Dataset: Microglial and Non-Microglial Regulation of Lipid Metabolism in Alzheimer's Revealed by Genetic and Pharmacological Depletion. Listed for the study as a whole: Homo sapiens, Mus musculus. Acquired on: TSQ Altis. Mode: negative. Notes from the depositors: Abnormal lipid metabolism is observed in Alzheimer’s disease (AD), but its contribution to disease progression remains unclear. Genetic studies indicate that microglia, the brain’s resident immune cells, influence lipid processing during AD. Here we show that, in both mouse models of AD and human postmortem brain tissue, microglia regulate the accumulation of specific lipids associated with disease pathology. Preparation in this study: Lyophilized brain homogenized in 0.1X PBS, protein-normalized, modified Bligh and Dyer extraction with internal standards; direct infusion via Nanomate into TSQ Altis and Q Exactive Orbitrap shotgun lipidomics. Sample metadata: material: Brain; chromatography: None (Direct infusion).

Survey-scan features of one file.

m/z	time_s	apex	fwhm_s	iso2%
900.4	3	3.6e4	2	-
714.8	4	3.2e4	5	-
953.3	4	2.6e4	8	-
759.1	5	3.0e4	9	-
714.1	6	3.4e4	5	-
723.7	6	3.2e4	5	-
730.2	6	2.8e4	6	-
963.7	6	2.6e4	8	-
956.0	6	2.3e4	6	-
691.8	6	2.1e4	5	-
943.1	6	1.7e4	4	-
659.0	6	4.0e4	4	-
897.2	6	2.7e4	4	-
675.8	6	2.5e4	8	-
991.8	6	2.1e4	3	-
772.2	7	1.0e5	6	-
800.3	7	1.0e5	5	-
804.0	7	8.9e4	5	-
817.2	7	7.8e4	3	-
669.0	7	5.7e4	6	-
759.9	7	5.2e4	9	-
747.5	7	4.3e4	4	-
676.7	7	3.5e4	9	-
689.9	7	3.2e4	8	-
702.2	7	3.2e4	5	-
978.8	7	2.3e4	6	-
672.7	8	6.8e4	2	-
670.8	8	6.8e4	6	-
634.9	8	5.1e4	17	-
649.7	8	4.9e4	6	-
716.8	8	4.4e4	6	-
621.7	8	4.2e4	10	-
681.6	8	3.7e4	10	-
960.0	8	3.2e4	11	-
758.3	8	3.1e4	6	-
878.0	9	5.8e4	10	-
707.9	9	5.7e4	3	-
652.9	9	5.2e4	5	-
854.2	9	4.8e4	4	-
692.3	9	4.7e4	4	-
696.5	9	4.7e4	14	-
697.8	9	4.5e4	12	-
761.8	9	4.4e4	6	-
674.6	9	4.2e4	9	-
876.0	9	4.1e4	5	-
733.0	9	3.5e4	4	-
987.5	9	3.5e4	9	-
949.2	9	2.8e4	10	-
935.9	9	2.4e4	6	-
912.7	9	2.4e4	5	-
700.9	10	7.3e4	5	-
711.9	10	6.3e4	13	-
725.0	10	6.0e4	6	-
645.9	10	5.7e4	6	-
885.0	10	5.5e4	6	-
867.8	10	5.4e4	7	-
625.8	10	5.3e4	9	-
744.2	10	5.3e4	9	-
955.1	10	5.2e4	10	-
966.3	10	5.2e4	6	-
746.2	10	4.8e4	3	-
742.2	10	4.7e4	5	-
635.8	10	4.3e4	6	-
614.7	10	4.3e4	10	-
638.9	10	4.1e4	7	-
887.0	10	4.1e4	5	-
998.8	10	4.0e4	6	-
613.6	10	3.9e4	12	-
899.7	10	3.5e4	6	-
616.7	10	3.5e4	10	-
941.4	10	3.4e4	8	-
972.7	10	3.3e4	6	-
869.2	10	3.0e4	4	-
994.1	10	2.4e4	6	-
940.0	10	1.9e4	6	-
968.3	10	7.1e4	3	-
650.3	10	6.2e4	10	-
704.9	10	6.1e4	10	-
666.4	10	5.9e4	14	-
713.8	10	5.4e4	6	-
734.0	10	5.3e4	6	-
645.5	10	5.3e4	6	-
923.3	10	5.0e4	9	-
992.4	10	4.5e4	10	-
667.8	10	4.4e4	4	-
646.9	10	4.3e4	9	-
981.3	10	4.0e4	10	-
737.7	10	3.9e4	15	-
964.8	10	3.9e4	8	-
990.0	10	3.9e4	7	-
900.2	10	3.8e4	7	-
957.9	10	3.4e4	10	-
933.0	10	3.3e4	6	-
870.9	10	3.1e4	5	-
880.4	11	6.7e4	10	-
861.5	11	6.7e4	10	-
816.1	11	4.9e4	5	-
892.5	11	4.7e4	7	-
692.8	11	4.7e4	6	-
928.4	11	4.6e4	15	-
